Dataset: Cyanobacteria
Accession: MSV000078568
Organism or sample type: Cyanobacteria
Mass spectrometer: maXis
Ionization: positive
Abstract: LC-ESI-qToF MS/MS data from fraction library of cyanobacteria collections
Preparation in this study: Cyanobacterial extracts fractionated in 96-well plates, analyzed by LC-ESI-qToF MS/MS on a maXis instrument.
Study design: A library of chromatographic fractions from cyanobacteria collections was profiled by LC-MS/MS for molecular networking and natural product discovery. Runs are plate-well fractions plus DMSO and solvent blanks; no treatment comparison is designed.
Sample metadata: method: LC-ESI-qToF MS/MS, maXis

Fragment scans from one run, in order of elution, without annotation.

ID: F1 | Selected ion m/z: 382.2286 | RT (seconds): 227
|mz|norm. int.|
|-----|-----|
|382.230|9999|
|379.270|5758|
|380.237|4838|
|363.218|3133|
|304.249|2809|
|216.177|2397|
|156.915|2349|
|319.926|2349|
|220.149|2305|
|111.119|2257|
$$$$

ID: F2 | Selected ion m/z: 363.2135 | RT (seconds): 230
|mz|norm. int.|
|-----|-----|
|363.215|9999|
|207.103|958|
|98.103|942|
|324.757|861|
|234.183|828|
|247.128|795|
|293.189|795|
|326.847|795|
|317.215|779|
|319.157|763|
$$$$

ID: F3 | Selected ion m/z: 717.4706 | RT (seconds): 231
|mz|norm. int.|
|-----|-----|
|376.245|9999|
|377.249|2236|
|379.189|1616|
|381.222|705|
|364.213|561|
|376.309|501|
|378.251|396|
|341.241|376|
|437.195|363|
|619.362|363|
$$$$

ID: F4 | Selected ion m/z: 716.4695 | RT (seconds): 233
|mz|norm. int.|
|-----|-----|
|376.247|9999|
|379.189|3437|
|377.246|2541|
|363.216|1117|
|381.224|1083|
|437.191|836|
|362.228|785|
|379.265|734|
|375.225|708|
|378.249|648|
$$$$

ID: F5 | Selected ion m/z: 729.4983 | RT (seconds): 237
|mz|norm. int.|
|-----|-----|
|376.245|9999|
|377.244|2087|
|389.923|1113|
|307.045|1093|
|203.140|1034|
|710.534|1034|
|642.450|994|
|187.142|974|
|709.531|974|
|134.104|954|
$$$$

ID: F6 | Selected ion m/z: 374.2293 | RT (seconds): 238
|mz|norm. int.|
|-----|-----|
|374.227|9999|
|234.182|3708|
|354.262|2705|
|212.203|2370|
|355.273|2219|
|336.250|2097|
|156.105|1824|
|154.956|1642|
|331.784|1550|
|293.901|1489|
$$$$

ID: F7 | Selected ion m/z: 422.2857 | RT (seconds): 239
|mz|norm. int.|
|-----|-----|
|422.287|9999|
|376.243|964|
|288.917|698|
|260.932|687|
|135.054|665|
|291.040|609|
|357.208|598|
|380.235|576|
|211.052|565|
|263.130|565|
$$$$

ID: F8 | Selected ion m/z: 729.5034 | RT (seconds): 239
|mz|norm. int.|
|-----|-----|
|376.245|9999|
|377.249|1639|
|379.214|1175|
|184.966|1027|
|234.181|944|
|377.280|944|
|380.231|894|
|477.748|762|
|302.176|745|
|377.322|745|
$$$$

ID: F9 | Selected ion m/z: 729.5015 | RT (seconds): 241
|mz|norm. int.|
|-----|-----|
|376.246|9999|
|377.245|1499|
|379.208|1426|
|235.188|870|
|196.024|576|
|707.393|576|
|374.224|535|
|335.227|524|
|107.970|514|
|301.177|482|
$$$$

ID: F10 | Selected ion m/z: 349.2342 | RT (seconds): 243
|mz|norm. int.|
|-----|-----|
|349.234|9999|
|212.200|1922|
|271.133|1654|
|235.128|1058|
|188.912|894|
|188.040|879|
|249.150|850|
|269.071|850|
|177.969|834|
|271.971|820|
$$$$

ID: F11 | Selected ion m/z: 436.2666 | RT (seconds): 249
|mz|norm. int.|
|-----|-----|
|376.244|9999|
|377.246|2135|
|436.268|1974|
|156.100|1091|
|434.250|1091|
|203.075|947|
|222.107|899|
|371.030|835|
|341.899|787|
|354.406|787|
$$$$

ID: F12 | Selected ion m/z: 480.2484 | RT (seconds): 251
|mz|norm. int.|
|-----|-----|
|480.247|9999|
|478.234|1777|
|376.248|1660|
|422.291|1387|
|381.222|1269|
|282.104|1172|
|342.050|1133|
|389.892|1133|
|433.227|1133|
|409.367|1113|
$$$$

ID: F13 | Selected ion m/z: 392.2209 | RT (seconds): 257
|mz|norm. int.|
|-----|-----|
|392.222|9999|
|376.245|763|
|383.177|707|
|390.267|615|
|193.082|596|
|346.229|586|
|350.890|540|
|331.843|531|
|152.054|493|
|275.132|493|
$$$$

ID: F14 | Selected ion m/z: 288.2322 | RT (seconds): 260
|mz|norm. int.|
|-----|-----|
|288.233|9999|
|286.313|2827|
|117.070|2226|
|176.160|1095|
|211.147|1042|
|253.210|954|
|229.085|901|
|195.109|883|
|118.075|865|
|191.107|865|
$$$$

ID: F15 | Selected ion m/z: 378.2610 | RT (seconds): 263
|mz|norm. int.|
|-----|-----|
|378.261|9999|
|376.246|3982|
|234.181|735|
|376.311|160|
|167.061|149|
|359.225|149|
$$$$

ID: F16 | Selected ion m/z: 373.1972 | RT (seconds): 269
|mz|norm. int.|
|-----|-----|
|354.262|9999|
|373.198|4343|
|156.101|3940|
|364.409|3940|
|190.108|3435|
|355.265|3181|
|113.087|2981|
|183.170|2827|
|185.128|2627|
|149.025|2575|
$$$$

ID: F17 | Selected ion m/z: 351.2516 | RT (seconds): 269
|mz|norm. int.|
|-----|-----|
|156.101|9999|
|294.971|4436|
|349.183|4013|
|349.215|3803|
|174.111|3733|
|143.092|3662|
|182.121|3520|
|212.209|3520|
|264.908|3520|
|311.909|3381|
$$$$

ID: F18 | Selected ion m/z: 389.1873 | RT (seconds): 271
|mz|norm. int.|
|-----|-----|
|233.110|9999|
|275.200|6298|
|237.128|5800|
|334.199|5600|
|63.054|5400|
|294.858|5400|
|147.073|5097|
|247.976|5097|
|172.104|5000|
|350.199|4899|
$$$$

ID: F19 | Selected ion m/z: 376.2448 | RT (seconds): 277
|mz|norm. int.|
|-----|-----|
|376.245|9999|
|374.226|1562|
|234.181|269|
|239.041|210|
|316.903|200|
|214.900|183|
|226.963|177|
|359.213|170|
|280.919|164|
|229.078|161|
$$$$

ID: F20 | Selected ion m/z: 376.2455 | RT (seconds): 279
|mz|norm. int.|
|-----|-----|
|376.245|9999|
|374.227|1293|
|234.179|353|
|235.128|284|
|192.112|231|
|374.323|222|
|360.222|203|
|263.167|187|
|351.186|181|
|298.357|178|
$$$$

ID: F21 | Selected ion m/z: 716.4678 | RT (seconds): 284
|mz|norm. int.|
|-----|-----|
|376.246|9999|
|361.255|1302|
|377.249|1302|
|625.779|732|
|573.743|705|
|379.265|665|
|363.221|611|
|394.252|611|
|620.815|597|
|611.714|583|
$$$$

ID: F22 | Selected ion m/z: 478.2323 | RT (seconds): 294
|mz|norm. int.|
|-----|-----|
|478.234|9999|
|475.333|245|
|376.245|242|
|377.247|214|
|276.956|153|
|476.297|143|
|397.856|130|
|404.893|127|
|476.216|127|
|309.138|125|
$$$$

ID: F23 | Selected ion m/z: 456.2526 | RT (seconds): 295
|mz|norm. int.|
|-----|-----|
|424.219|9999|
|376.243|5024|
|426.225|3117|
|164.070|1838|
|425.237|1546|
|416.112|1323|
|427.236|1323|
|182.042|1300|
|377.246|1211|
|185.128|1144|
$$$$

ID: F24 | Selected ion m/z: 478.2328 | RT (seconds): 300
|mz|norm. int.|
|-----|-----|
|478.235|9999|
|376.242|57|
$$$$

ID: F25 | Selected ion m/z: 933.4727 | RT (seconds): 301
|mz|norm. int.|
|-----|-----|
|478.234|9999|
|480.229|4575|
|479.236|2925|
|481.228|1470|
|364.226|354|
|475.288|334|
|850.942|314|
|221.008|307|
|812.686|307|
$$$$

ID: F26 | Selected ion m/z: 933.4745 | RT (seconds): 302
|mz|norm. int.|
|-----|-----|
|478.233|9999|
|479.236|3320|
|480.230|3308|
|481.234|1179|
$$$$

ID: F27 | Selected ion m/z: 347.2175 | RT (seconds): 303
|mz|norm. int.|
|-----|-----|
|347.220|9999|
|133.088|611|
|336.939|611|
|163.107|493|
|245.005|473|
|259.084|473|
|109.100|463|
|288.110|463|
|302.758|453|
|316.216|453|
$$$$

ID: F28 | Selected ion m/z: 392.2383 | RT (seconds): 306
|mz|norm. int.|
|-----|-----|
|392.241|9999|
|235.130|2727|
|289.177|1006|
|346.235|823|
|262.178|757|
|351.212|720|
|234.125|573|
|205.082|492|
|156.028|463|
|348.186|463|
$$$$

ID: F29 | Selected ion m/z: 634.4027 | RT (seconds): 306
|mz|norm. int.|
|-----|-----|
|634.402|9999|
|239.088|4353|
|366.184|2145|
|224.165|1210|
|427.966|1104|
|349.174|1083|
|378.193|1083|
|346.243|1061|
|289.101|1040|
|185.137|1019|
$$$$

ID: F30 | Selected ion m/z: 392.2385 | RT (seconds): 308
|mz|norm. int.|
|-----|-----|
|392.242|9999|
|347.183|3237|
|235.130|3042|
|346.239|1601|
|156.104|1505|
|359.216|1181|
|216.125|1100|
|205.094|1019|
|324.087|922|
|236.129|890|
$$$$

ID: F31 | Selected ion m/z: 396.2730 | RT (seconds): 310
|mz|norm. int.|
|-----|-----|
|216.124|9999|
|396.275|7109|
|156.102|2253|
|198.113|1888|
|138.091|1150|
|336.254|1150|
|217.125|925|
|110.095|886|
|393.235|862|
|212.200|552|
$$$$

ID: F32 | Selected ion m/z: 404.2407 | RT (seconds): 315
|mz|norm. int.|
|-----|-----|
|404.239|9999|
|292.887|1221|
|229.178|1124|
|179.117|994|
|303.159|961|
|334.946|961|
|354.275|945|
|365.230|896|
|305.865|879|
|289.205|863|
$$$$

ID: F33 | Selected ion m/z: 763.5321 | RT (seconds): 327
|mz|norm. int.|
|-----|-----|
|763.527|9999|
|761.519|2357|
|597.958|1178|
|462.873|1057|
|408.188|996|
|592.898|996|
|478.239|955|
|681.198|894|
|317.176|833|
|717.022|833|
$$$$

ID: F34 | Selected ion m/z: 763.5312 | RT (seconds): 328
|mz|norm. int.|
|-----|-----|
|763.527|9999|
|761.517|3779|
|266.985|984|
|541.203|914|
|376.264|897|
|132.987|826|
|699.843|826|
|760.490|756|
|686.693|738|
|745.509|738|
$$$$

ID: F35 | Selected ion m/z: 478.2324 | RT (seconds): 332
|mz|norm. int.|
|-----|-----|
|478.232|9999|
|297.924|368|
|445.067|336|
|406.288|323|
|201.047|317|
|383.883|317|
|428.249|311|
|226.962|305|
|381.142|305|
|415.385|305|
$$$$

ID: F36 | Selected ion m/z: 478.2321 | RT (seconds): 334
|mz|norm. int.|
|-----|-----|
|478.234|9999|
|381.207|420|
|135.058|413|
|168.014|399|
|109.104|385|
|377.256|337|
|346.237|323|
|376.254|323|
|391.214|323|
|423.731|323|
$$$$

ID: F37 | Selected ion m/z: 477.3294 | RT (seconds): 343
|mz|norm. int.|
|-----|-----|
|477.332|9999|
|363.204|1564|
|362.857|1265|
|420.938|1149|
|199.071|1127|
|322.126|1058|
|446.241|1058|
|295.194|1034|
|430.138|1034|
|376.245|1011|
$$$$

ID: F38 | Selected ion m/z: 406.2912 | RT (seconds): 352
|mz|norm. int.|
|-----|-----|
|406.293|9999|
|404.196|1457|
|381.392|770|
|276.281|729|
|221.121|674|
|316.170|660|
|345.933|591|
|363.213|591|
|285.266|578|
|277.013|550|
$$$$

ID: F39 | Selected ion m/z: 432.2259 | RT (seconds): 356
|mz|norm. int.|
|-----|-----|
|432.228|9999|
|226.949|1099|
|430.324|539|
|319.188|418|
|255.025|391|
|337.925|371|
|362.940|357|
|366.306|351|
|385.176|351|
|293.756|344|
$$$$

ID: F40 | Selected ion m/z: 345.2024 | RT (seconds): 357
|mz|norm. int.|
|-----|-----|
|345.203|9999|
|316.036|828|
|305.082|736|
|299.125|705|
|161.096|690|
|281.189|690|
|343.220|690|
|107.084|644|
|299.084|598|
|300.200|598|
$$$$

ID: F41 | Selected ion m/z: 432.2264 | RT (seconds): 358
|mz|norm. int.|
|-----|-----|
|432.228|9999|
|158.963|445|
|147.078|252|
|366.293|196|
|226.952|174|
|430.257|166|
|362.398|160|
|321.173|155|
|396.250|155|
|163.075|152|
$$$$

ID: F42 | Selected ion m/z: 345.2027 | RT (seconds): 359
|mz|norm. int.|
|-----|-----|
|345.204|9999|
|278.944|470|
|244.096|321|
|256.310|303|
|343.220|298|
|277.225|286|
|291.801|269|
|241.231|258|
|182.156|252|
|201.985|252|
$$$$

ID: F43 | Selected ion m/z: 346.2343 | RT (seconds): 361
|mz|norm. int.|
|-----|-----|
|346.236|9999|
|344.224|188|
|344.195|157|
|226.924|146|
|177.004|141|
|300.929|141|
|135.081|135|
|225.129|135|
|257.108|130|
|268.973|127|
$$$$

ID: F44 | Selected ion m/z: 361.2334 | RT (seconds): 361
|mz|norm. int.|
|-----|-----|
|361.238|9999|
|117.067|756|
|258.898|741|
|307.943|741|
|315.216|710|
|319.196|679|
|155.082|663|
|335.151|663|
|91.004|648|
|219.178|633|
$$$$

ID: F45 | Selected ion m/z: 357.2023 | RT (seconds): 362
|mz|norm. int.|
|-----|-----|
|357.203|9999|
|355.290|8730|
|280.919|7778|
|100.077|6825|
|151.103|6825|
|279.058|6664|
|337.242|6664|
|157.107|6508|
|159.058|6508|
|289.934|6347|
$$$$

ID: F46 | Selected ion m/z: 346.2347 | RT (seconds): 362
|mz|norm. int.|
|-----|-----|
|346.236|9999|
|344.221|213|
|235.134|198|
|302.894|156|
|277.215|154|
|318.709|129|
|229.124|126|
|261.141|126|
|247.125|121|
|105.072|119|
$$$$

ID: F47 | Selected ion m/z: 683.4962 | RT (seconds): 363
|mz|norm. int.|
|-----|-----|
|360.252|9999|
|361.251|3530|
|346.237|1921|
|362.248|625|
|614.355|594|
|347.240|484|
|516.725|399|
|183.117|391|
|162.113|367|
|558.791|367|
$$$$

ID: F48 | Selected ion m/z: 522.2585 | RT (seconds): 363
|mz|norm. int.|
|-----|-----|
|522.261|9999|
|486.284|2751|
|312.110|1048|
|132.991|939|
|248.071|939|
|467.218|917|
|238.995|895|
|487.302|873|
|519.411|851|
|371.162|829|
$$$$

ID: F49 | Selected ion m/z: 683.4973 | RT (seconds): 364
|mz|norm. int.|
|-----|-----|
|360.250|9999|
|361.249|2863|
|346.236|2240|
|640.743|750|
|506.770|666|
|236.153|615|
|347.232|615|
|474.421|583|
|566.785|531|
|438.779|511|
$$$$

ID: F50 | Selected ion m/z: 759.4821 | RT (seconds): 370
|mz|norm. int.|
|-----|-----|
|376.217|9999|
|759.485|7055|
|394.226|4253|
|360.250|4116|
|377.220|2450|
|440.231|2372|
|422.221|1745|
|378.215|834|
|590.850|775|
|395.228|690|
$$$$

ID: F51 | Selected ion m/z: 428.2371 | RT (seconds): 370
|mz|norm. int.|
|-----|-----|
|360.252|9999|
|426.299|6240|
|361.254|2241|
|400.245|637|
|362.262|475|
$$$$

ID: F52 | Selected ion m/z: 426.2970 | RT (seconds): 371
|mz|norm. int.|
|-----|-----|
|426.298|9999|
|360.252|5615|
|361.256|1096|
|377.223|205|
|408.229|198|
|400.246|179|
$$$$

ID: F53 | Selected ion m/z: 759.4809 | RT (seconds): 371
|mz|norm. int.|
|-----|-----|
|376.214|9999|
|759.482|5995|
|377.219|3623|
|422.223|3318|
|360.249|3242|
|394.227|2983|
|440.238|1598|
|423.224|1187|
|361.243|913|
|408.241|867|
$$$$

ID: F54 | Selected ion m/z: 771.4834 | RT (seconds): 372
|mz|norm. int.|
|-----|-----|
|771.488|9999|
|361.243|1511|
|360.250|1086|
|768.516|806|
|440.240|604|
|314.279|571|
|175.112|549|
|335.263|549|
|433.224|537|
|438.194|537|
$$$$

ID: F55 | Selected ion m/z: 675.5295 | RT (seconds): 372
|mz|norm. int.|
|-----|-----|
|338.269|9999|
|158.116|3361|
|339.272|2174|
|140.108|2125|
|360.251|2035|
|159.121|923|
|340.275|840|
|361.255|792|
|254.176|680|
|141.111|666|
$$$$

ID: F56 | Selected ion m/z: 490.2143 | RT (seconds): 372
|mz|norm. int.|
|-----|-----|
|360.252|9999|
|383.802|4026|
|408.265|3964|
|376.216|3901|
|399.104|2895|
|357.738|2830|
|251.133|2580|
|424.251|2580|
|412.034|2453|
|255.098|2390|
$$$$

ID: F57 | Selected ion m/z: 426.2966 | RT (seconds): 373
|mz|norm. int.|
|-----|-----|
|426.297|9999|
|360.251|2284|
|288.920|199|
|361.253|184|
|381.213|141|
|377.221|128|
|338.891|111|
|400.253|104|
|197.174|101|
|344.273|94|
$$$$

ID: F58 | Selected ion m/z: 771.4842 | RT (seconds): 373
|mz|norm. int.|
|-----|-----|
|771.485|9999|
|361.258|933|
|360.243|918|
|215.063|789|
|353.189|760|
|682.902|674|
|769.478|646|
|158.965|603|
|557.497|603|
|598.474|588|
$$$$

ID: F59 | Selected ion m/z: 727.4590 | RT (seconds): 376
|mz|norm. int.|
|-----|-----|
|727.459|9999|
|392.279|1322|
|361.252|555|
|643.561|540|
|360.257|482|
|639.100|453|
|479.322|424|
|487.255|409|
|391.238|373|
|258.152|358|
$$$$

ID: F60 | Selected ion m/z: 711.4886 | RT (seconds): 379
|mz|norm. int.|
|-----|-----|
|360.252|9999|
|374.230|5341|
|361.255|2715|
|375.231|1319|
|376.232|649|
|500.381|447|
|378.273|353|
|181.046|349|
|362.255|336|
$$$$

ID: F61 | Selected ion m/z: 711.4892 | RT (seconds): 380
|mz|norm. int.|
|-----|-----|
|360.252|9999|
|374.228|4401|
|361.257|2978|
|176.067|843|
|375.231|791|
|363.217|685|
|446.340|650|
|376.238|562|
|669.807|501|
|413.833|492|
$$$$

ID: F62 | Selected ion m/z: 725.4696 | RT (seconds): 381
|mz|norm. int.|
|-----|-----|
|374.230|9999|
|376.246|1258|
|375.232|1206|
|360.256|1136|
|385.233|1049|
|495.178|997|
|361.264|961|
|301.173|874|
|514.510|874|
|176.065|839|
$$$$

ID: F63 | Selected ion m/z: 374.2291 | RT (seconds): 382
|mz|norm. int.|
|-----|-----|
|374.229|9999|
|181.048|1797|
|194.191|1324|
|264.195|925|
|299.962|889|
|197.082|871|
|97.039|835|
|218.827|817|
|161.004|781|
|195.203|762|
$$$$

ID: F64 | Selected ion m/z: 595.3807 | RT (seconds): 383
|mz|norm. int.|
|-----|-----|
|595.381|9999|
|243.118|720|
|509.267|475|
|360.247|411|
|530.734|366|
|575.803|341|
|303.148|321|
|262.103|315|
|264.153|315|
|587.009|309|
$$$$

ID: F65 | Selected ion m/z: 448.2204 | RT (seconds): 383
|mz|norm. int.|
|-----|-----|
|448.220|9999|
|446.285|1672|
|376.127|1036|
|411.258|1036|
|332.949|909|
|365.203|909|
|363.202|891|
|154.941|873|
|243.943|873|
|352.901|854|
$$$$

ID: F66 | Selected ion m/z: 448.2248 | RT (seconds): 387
|mz|norm. int.|
|-----|-----|
|446.242|9999|
|241.033|831|
|167.138|796|
|361.257|712|
|410.181|712|
|194.966|661|
|221.109|661|
|315.229|661|
|237.063|593|
|446.405|542|
$$$$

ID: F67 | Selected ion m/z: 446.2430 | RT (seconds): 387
|mz|norm. int.|
|-----|-----|
|446.243|9999|
|427.257|175|
|389.237|167|
|219.106|151|
|444.346|151|
|413.165|143|
|301.170|138|
|415.836|138|
|141.073|136|
|361.307|133|
$$$$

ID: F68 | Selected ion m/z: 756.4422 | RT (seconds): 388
|mz|norm. int.|
|-----|-----|
|360.252|9999|
|361.253|2477|
|363.212|1171|
|362.253|570|
|462.060|482|
|645.245|459|
|419.183|427|
|597.574|411|
|668.432|403|
|358.212|395|
$$$$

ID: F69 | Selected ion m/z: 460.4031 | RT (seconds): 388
|mz|norm. int.|
|-----|-----|
|460.400|9999|
|377.197|5195|
|419.187|3737|
|360.248|3059|
|264.215|2863|
|244.161|2766|
|245.160|2573|
|361.256|2475|
|289.144|2232|
|178.128|2185|
$$$$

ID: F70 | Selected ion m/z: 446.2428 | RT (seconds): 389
|mz|norm. int.|
|-----|-----|
|446.243|9999|
|360.240|85|
|309.271|75|
|247.125|73|
|192.115|72|
|221.115|72|
|226.949|70|
|373.211|70|
|149.054|69|
|227.044|69|
$$$$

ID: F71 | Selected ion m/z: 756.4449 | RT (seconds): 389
|mz|norm. int.|
|-----|-----|
|360.251|9999|
|361.253|3054|
|363.216|1435|
|419.182|1056|
|420.281|712|
|344.262|654|
|573.147|643|
|711.240|632|
|158.118|597|
|420.184|597|
$$$$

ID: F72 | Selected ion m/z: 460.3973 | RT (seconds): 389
|mz|norm. int.|
|-----|-----|
|460.398|9999|
|360.250|5331|
|128.957|3554|
|387.197|3408|
|202.087|3332|
|308.869|3332|
|127.039|3259|
|188.063|3259|
|388.279|3186|
|418.274|3186|
$$$$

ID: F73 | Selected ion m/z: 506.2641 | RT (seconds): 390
|mz|norm. int.|
|-----|-----|
|506.262|9999|
|350.864|577|
|243.123|567|
|426.849|567|
|438.224|567|
|341.181|545|
|444.849|535|
|408.872|524|
|229.114|503|
|421.214|503|
$$$$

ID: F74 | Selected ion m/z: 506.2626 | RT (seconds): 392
|mz|norm. int.|
|-----|-----|
|506.264|9999|
|199.036|449|
|456.203|443|
|294.000|300|
|226.944|293|
|393.310|293|
|205.045|281|
|322.099|281|
|351.735|281|
|479.287|281|
$$$$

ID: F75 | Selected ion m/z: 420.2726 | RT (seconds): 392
|mz|norm. int.|
|-----|-----|
|420.275|9999|
|338.268|5907|
|360.247|5301|
|158.116|3734|
|140.107|2609|
|339.268|1977|
|385.235|1730|
|417.362|1730|
|159.122|1510|
|361.254|1483|
$$$$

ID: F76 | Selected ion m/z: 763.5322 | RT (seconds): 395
|mz|norm. int.|
|-----|-----|
|763.532|9999|
|419.187|820|
|406.297|807|
|420.278|769|
|234.189|719|
|761.501|693|
|761.599|681|
|360.243|618|
|759.629|618|
|432.200|605|
$$$$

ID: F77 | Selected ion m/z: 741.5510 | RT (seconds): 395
|mz|norm. int.|
|-----|-----|
|406.292|9999|
|360.249|2756|
|407.296|2306|
|741.554|1882|
|361.253|1220|
|705.534|1056|
|163.115|835|
|405.276|807|
|687.516|778|
|669.509|768|
$$$$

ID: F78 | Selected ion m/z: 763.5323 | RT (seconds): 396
|mz|norm. int.|
|-----|-----|
|763.532|9999|
|361.263|408|
|406.300|301|
|360.252|291|
|407.284|265|
|522.373|255|
|568.468|240|
|689.421|240|
|425.261|230|
|422.278|219|
$$$$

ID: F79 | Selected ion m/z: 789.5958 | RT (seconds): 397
|mz|norm. int.|
|-----|-----|
|406.293|9999|
|407.295|2197|
|360.247|1357|
|786.484|959|
|680.020|900|
|158.963|796|
|361.253|796|
|787.461|796|
|704.723|767|
|409.287|723|
$$$$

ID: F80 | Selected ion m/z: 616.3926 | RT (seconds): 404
|mz|norm. int.|
|-----|-----|
|616.393|9999|
|362.194|1761|
|277.178|827|
|489.289|712|
|363.194|682|
|226.950|620|
|180.137|528|
|360.247|490|
|572.299|406|
|265.158|398|
$$$$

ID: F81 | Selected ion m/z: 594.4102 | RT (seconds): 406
|mz|norm. int.|
|-----|-----|
|224.166|9999|
|225.170|1306|
|152.068|1203|
|343.225|779|
|317.158|665|
|457.025|665|
|323.960|641|
|142.124|607|
|376.232|596|
|140.070|561|
$$$$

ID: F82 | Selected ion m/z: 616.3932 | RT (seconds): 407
|mz|norm. int.|
|-----|-----|
|616.393|9999|
|362.194|1997|
|248.124|834|
|363.193|469|
|489.288|225|
|224.163|204|
|249.127|195|
|320.147|145|
|208.129|141|
|502.322|128|
$$$$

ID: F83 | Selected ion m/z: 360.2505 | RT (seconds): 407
|mz|norm. int.|
|-----|-----|
|360.250|9999|
|272.174|5131|
|231.134|2710|
|273.178|1039|
|313.172|809|
|192.110|760|
|232.138|626|
|235.130|626|
|341.206|573|
|271.167|452|
$$$$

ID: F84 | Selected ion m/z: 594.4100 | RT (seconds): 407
|mz|norm. int.|
|-----|-----|
|224.163|9999|
|225.170|1400|
|152.069|1280|
|141.894|575|
|208.133|547|
|270.327|538|
|263.132|529|
|255.100|510|
|376.235|492|
|181.112|482|
$$$$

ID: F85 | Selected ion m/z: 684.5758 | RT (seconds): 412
|mz|norm. int.|
|-----|-----|
|360.250|9999|
|684.579|4558|
|361.253|2580|
|376.244|2064|
|349.182|1999|
|236.152|1548|
|446.350|1312|
|447.359|1312|
|428.360|1268|
|359.219|1247|
$$$$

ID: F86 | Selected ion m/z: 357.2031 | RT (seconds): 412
|mz|norm. int.|
|-----|-----|
|313.178|9999|
|232.145|6938|
|212.206|4687|
|355.221|4563|
|341.200|4187|
|207.143|3562|
|257.126|3437|
|207.105|3374|
|272.164|3249|
|123.039|3125|
$$$$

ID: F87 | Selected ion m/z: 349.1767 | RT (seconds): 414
|mz|norm. int.|
|-----|-----|
|349.177|9999|
|261.141|1474|
|220.145|651|
|347.219|622|
|347.186|384|
|301.175|365|
|329.715|332|
|329.213|286|
|284.019|267|
|174.915|257|
$$$$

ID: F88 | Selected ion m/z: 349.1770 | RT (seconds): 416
|mz|norm. int.|
|-----|-----|
|349.177|9999|
|347.218|2221|
|261.144|2107|
|329.204|1120|
|220.141|718|
|247.128|680|
|266.159|594|
|257.209|584|
|77.112|546|
|237.131|536|
$$$$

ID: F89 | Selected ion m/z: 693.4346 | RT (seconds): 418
|mz|norm. int.|
|-----|-----|
|360.252|9999|
|359.220|2379|
|233.118|1705|
|406.296|1330|
|377.231|1267|
|371.216|1174|
|361.259|1095|
|274.148|1033|
|305.013|814|
|376.209|798|
$$$$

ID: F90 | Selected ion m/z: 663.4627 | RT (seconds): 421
|mz|norm. int.|
|-----|-----|
|663.464|9999|
|360.252|2707|
|329.207|1594|
|406.283|1345|
|563.472|1146|
|347.215|930|
|447.359|880|
|555.056|864|
|407.302|847|
|587.772|847|
$$$$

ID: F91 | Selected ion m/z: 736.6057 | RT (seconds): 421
|mz|norm. int.|
|-----|-----|
|406.293|9999|
|407.296|4443|
|736.606|2981|
|236.149|2788|
|360.248|2578|
|498.377|2578|
|474.377|2153|
|408.301|1269|
|457.362|1230|
|481.376|1077|
$$$$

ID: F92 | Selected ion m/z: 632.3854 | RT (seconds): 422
|mz|norm. int.|
|-----|-----|
|632.388|9999|
|329.207|2167|
|424.694|1372|
|224.162|1205|
|406.291|1089|
|574.807|871|
|329.270|807|
|268.112|795|
|211.138|756|
|361.266|743|
$$$$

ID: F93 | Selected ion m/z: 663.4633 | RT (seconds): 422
|mz|norm. int.|
|-----|-----|
|663.465|9999|
|360.251|1315|
|329.207|1005|
|330.217|989|
|268.957|901|
|361.264|812|
|581.099|694|
|308.904|665|
|320.221|620|
|341.138|605|
$$$$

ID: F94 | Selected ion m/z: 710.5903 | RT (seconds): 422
|mz|norm. int.|
|-----|-----|
|406.292|9999|
|710.591|5639|
|360.251|3449|
|361.254|2467|
|407.297|2263|
|500.403|2152|
|446.345|1892|
|375.215|1446|
|622.789|1335|
|708.499|1335|
$$$$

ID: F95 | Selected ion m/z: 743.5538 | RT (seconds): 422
|mz|norm. int.|
|-----|-----|
|406.293|9999|
|407.296|3093|
|360.250|2522|
|361.253|1284|
|359.221|743|
|408.301|713|
|360.295|503|
|406.206|450|
|664.857|428|
|561.240|383|
$$$$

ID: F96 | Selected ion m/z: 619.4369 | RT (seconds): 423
|mz|norm. int.|
|-----|-----|
|619.438|9999|
|617.402|2417|
|616.394|2307|
|406.292|1016|
|546.039|695|
|407.287|673|
|471.261|618|
|557.770|574|
|294.984|563|
|360.256|563|
$$$$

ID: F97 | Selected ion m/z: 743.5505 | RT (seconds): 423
|mz|norm. int.|
|-----|-----|
|406.293|9999|
|407.295|2954|
|360.253|2226|
|361.250|1699|
|195.097|592|
|408.293|585|
|438.370|514|
|257.082|414|
|690.931|414|
|359.228|400|
$$$$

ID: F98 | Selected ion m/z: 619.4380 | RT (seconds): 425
|mz|norm. int.|
|-----|-----|
|619.439|9999|
|616.375|1920|
|362.187|1444|
|617.393|1444|
|616.405|1334|
|291.246|987|
|462.808|933|
|363.210|896|
|616.234|896|
|330.951|823|
$$$$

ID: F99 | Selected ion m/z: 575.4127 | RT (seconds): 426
|mz|norm. int.|
|-----|-----|
|575.412|9999|
|504.177|997|
|263.135|980|
|369.051|915|
|314.279|833|
|466.240|801|
|520.104|784|
|312.996|751|
|509.110|719|
|378.241|702|
$$$$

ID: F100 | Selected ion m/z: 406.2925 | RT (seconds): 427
|mz|norm. int.|
|-----|-----|
|406.293|9999|
|241.119|1175|
|360.251|569|
|189.052|398|
|361.249|175|
|190.053|113|
|362.889|90|
|192.049|89|
|394.745|86|
|144.100|84|
$$$$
